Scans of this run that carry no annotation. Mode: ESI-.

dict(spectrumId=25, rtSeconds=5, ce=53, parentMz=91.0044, Mz=np.array([52.0163]), rel_int=np.array([100]))

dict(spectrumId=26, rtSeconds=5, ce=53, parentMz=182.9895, Mz=np.array([68.9958, 112.9871]), rel_int=np.array([100, 28]))

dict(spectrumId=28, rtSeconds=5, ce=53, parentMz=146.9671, Mz=np.array([61.9883]), rel_int=np.array([100]))

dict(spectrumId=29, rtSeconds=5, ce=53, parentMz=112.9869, Mz=np.array([68.9959, 112.9870]), rel_int=np.array([100, 3]))

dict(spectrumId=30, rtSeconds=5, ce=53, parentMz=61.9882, Mz=np.array([61.9883]), rel_int=np.array([100]))

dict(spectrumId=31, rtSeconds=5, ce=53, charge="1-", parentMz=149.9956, Mz=np.array([76.8720, 91.9899, 106.0063, 127.0863, 149.9964]), rel_int=np.array([20, 47, 71, 22, 100]))

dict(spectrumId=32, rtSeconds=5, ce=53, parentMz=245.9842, Mz=np.array([61.9883]), rel_int=np.array([100]))

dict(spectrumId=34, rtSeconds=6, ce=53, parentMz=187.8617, Mz=np.array([61.9883, 89.8800, 91.9906, 141.8692, 159.8801]), rel_int=np.array([100, 4, 8, 53, 41]))

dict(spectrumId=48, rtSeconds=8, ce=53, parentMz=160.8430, Mz=np.array([52.0723, 116.1532, 158.0551, 160.8435]), rel_int=np.array([7, 10, 9, 100]))

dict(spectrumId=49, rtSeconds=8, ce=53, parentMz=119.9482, Mz=np.array([61.9883]), rel_int=np.array([100]))

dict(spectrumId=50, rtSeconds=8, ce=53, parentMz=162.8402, Mz=np.array([61.9883, 118.9934, 155.1720, 162.8404]), rel_int=np.array([100, 5, 3, 32]))

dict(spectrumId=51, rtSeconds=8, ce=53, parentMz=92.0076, Mz=np.array([56.2038, 57.3336, 65.6456, 74.9603]), rel_int=np.array([95, 91, 99, 100]))

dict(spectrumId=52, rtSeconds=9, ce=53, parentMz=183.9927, Mz=np.array([68.9958, 69.9992, 112.9876, 113.9904]), rel_int=np.array([100, 40, 14, 21]))

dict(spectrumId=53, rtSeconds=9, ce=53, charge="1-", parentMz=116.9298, Mz=np.array([73.0298, 91.9885, 91.9935, 99.9268, 116.9300]), rel_int=np.array([5, 3, 3, 100, 50]))

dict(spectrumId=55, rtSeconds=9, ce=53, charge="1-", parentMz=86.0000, Mz=np.array([72.5007, 73.0206, 86.0001]), rel_int=np.array([5, 5, 100]))

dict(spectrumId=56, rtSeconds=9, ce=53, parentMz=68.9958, Mz=np.array([54.5579, 58.1220, 60.1856, 60.4546]), rel_int=np.array([89, 85, 88, 100]))

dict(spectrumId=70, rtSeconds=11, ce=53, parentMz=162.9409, Mz=np.array([61.9883, 91.9928, 101.9641, 118.9930]), rel_int=np.array([100, 3, 3, 3]))

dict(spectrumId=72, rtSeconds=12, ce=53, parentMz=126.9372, Mz=np.array([66.0129, 82.9466, 86.0153, 91.9916]), rel_int=np.array([7, 100, 8, 15]))

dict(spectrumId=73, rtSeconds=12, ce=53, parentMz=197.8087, Mz=np.array([61.9883, 68.9961, 91.9906, 160.8439, 162.8405, 197.8091]), rel_int=np.array([63, 16, 14, 47, 100, 35]))

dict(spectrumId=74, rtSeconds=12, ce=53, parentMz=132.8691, Mz=np.array([52.0102, 68.9958, 71.0141, 91.9902, 112.9871, 115.0050, 132.8693]), rel_int=np.array([5, 100, 17, 8, 8, 22, 54]))

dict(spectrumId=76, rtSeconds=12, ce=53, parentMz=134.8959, Mz=np.array([66.0099, 99.9268, 130.9051, 134.8961]), rel_int=np.array([7, 76, 7, 100]))

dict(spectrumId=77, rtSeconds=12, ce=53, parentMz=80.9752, Mz=np.array([51.0491, 53.8634, 54.2075, 58.6246, 64.3755, 65.1169, 75.7915]), rel_int=np.array([87, 75, 81, 81, 100, 87, 87]))

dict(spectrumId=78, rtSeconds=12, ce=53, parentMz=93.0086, Mz=np.array([64.0064, 65.0146, 65.9985, 76.0606, 93.0104]), rel_int=np.array([30, 100, 50, 24, 95]))

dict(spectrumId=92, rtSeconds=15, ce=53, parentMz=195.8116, Mz=np.array([61.9883, 75.9964, 91.9928, 133.1649, 160.8435, 195.8127]), rel_int=np.array([18, 13, 21, 14, 100, 30]))

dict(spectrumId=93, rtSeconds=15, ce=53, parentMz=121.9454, Mz=np.array([61.9883, 91.9875, 91.9930, 94.0743]), rel_int=np.array([100, 3, 4, 3]))

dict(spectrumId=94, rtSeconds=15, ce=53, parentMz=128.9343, Mz=np.array([56.9061, 84.9437, 86.4452, 87.2165, 91.9922, 101.6843, 112.4463]), rel_int=np.array([10, 100, 10, 11, 13, 11, 13]))

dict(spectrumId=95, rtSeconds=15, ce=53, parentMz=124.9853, Mz=np.array([61.9883, 91.9914, 96.9611, 107.8147, 117.6270]), rel_int=np.array([100, 6, 12, 4, 4]))

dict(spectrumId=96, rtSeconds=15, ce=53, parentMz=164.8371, Mz=np.array([53.6690, 58.8120, 61.9886, 62.3635, 68.7348, 91.8677, 148.4179, 164.8383]), rel_int=np.array([23, 26, 99, 35, 29, 36, 33, 100]))

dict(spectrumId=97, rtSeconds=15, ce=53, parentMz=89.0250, Mz=np.array([50.6817, 82.8795, 89.0251]), rel_int=np.array([16, 19, 100]))

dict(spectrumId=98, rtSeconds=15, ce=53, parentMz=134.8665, Mz=np.array([53.0431, 72.0632, 85.0934, 92.0263, 99.9270, 134.8667]), rel_int=np.array([5, 6, 6, 9, 39, 100]))

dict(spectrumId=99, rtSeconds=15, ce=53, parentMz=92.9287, Mz=np.array([64.0068, 65.0146, 65.9985, 92.9288]), rel_int=np.array([38, 100, 23, 56]))

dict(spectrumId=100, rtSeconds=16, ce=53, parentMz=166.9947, Mz=np.array([57.0047, 68.9959, 87.0953, 91.9912, 100.8844, 104.8634]), rel_int=np.array([12, 100, 13, 17, 15, 13]))

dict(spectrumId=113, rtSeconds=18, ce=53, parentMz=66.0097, Mz=np.array([50.2466, 53.8133, 66.0098]), rel_int=np.array([1, 1, 100]))

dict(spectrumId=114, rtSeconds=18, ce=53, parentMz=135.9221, Mz=np.array([61.9885, 91.9909, 100.9269]), rel_int=np.array([100, 10, 7]))

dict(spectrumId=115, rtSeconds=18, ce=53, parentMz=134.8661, Mz=np.array([50.9269, 59.9928, 65.0146, 70.9807, 91.9923, 92.0264, 99.9269, 134.8667]), rel_int=np.array([6, 7, 8, 6, 10, 16, 54, 100]))

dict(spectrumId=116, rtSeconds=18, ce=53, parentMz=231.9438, Mz=np.array([61.9883, 83.9878, 91.9904, 99.9272, 120.0250, 172.8539, 200.1138, 231.9418]), rel_int=np.array([100, 5, 10, 15, 5, 5, 5, 5]))

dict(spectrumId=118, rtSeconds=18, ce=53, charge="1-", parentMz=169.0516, Mz=np.array([83.0143, 89.8995, 91.9911, 145.1387]), rel_int=np.array([69, 43, 100, 49]))

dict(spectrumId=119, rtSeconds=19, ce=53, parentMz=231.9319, Mz=np.array([51.9526, 54.0699, 61.9883, 66.0898, 89.9966, 99.9268, 100.0257, 153.1599]), rel_int=np.array([4, 4, 100, 4, 4, 12, 6, 5]))

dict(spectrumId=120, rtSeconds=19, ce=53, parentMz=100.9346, Mz=np.array([51.7331, 56.7609, 91.9903, 100.9348]), rel_int=np.array([63, 57, 100, 84]))

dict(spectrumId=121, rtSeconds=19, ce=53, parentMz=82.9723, Mz=np.array([58.4288, 63.1723, 69.4671, 74.7665]), rel_int=np.array([86, 88, 100, 92]))

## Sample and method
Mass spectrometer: Thermo Q Exactive Orbitrap
This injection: run type: pooled QC; sample source: Quality Control; treatment group: Quality Control; chromatography: HILIC; Merck SeQuant ZIC-HILIC (150 x 2.1 mm, 5 µm)
Project: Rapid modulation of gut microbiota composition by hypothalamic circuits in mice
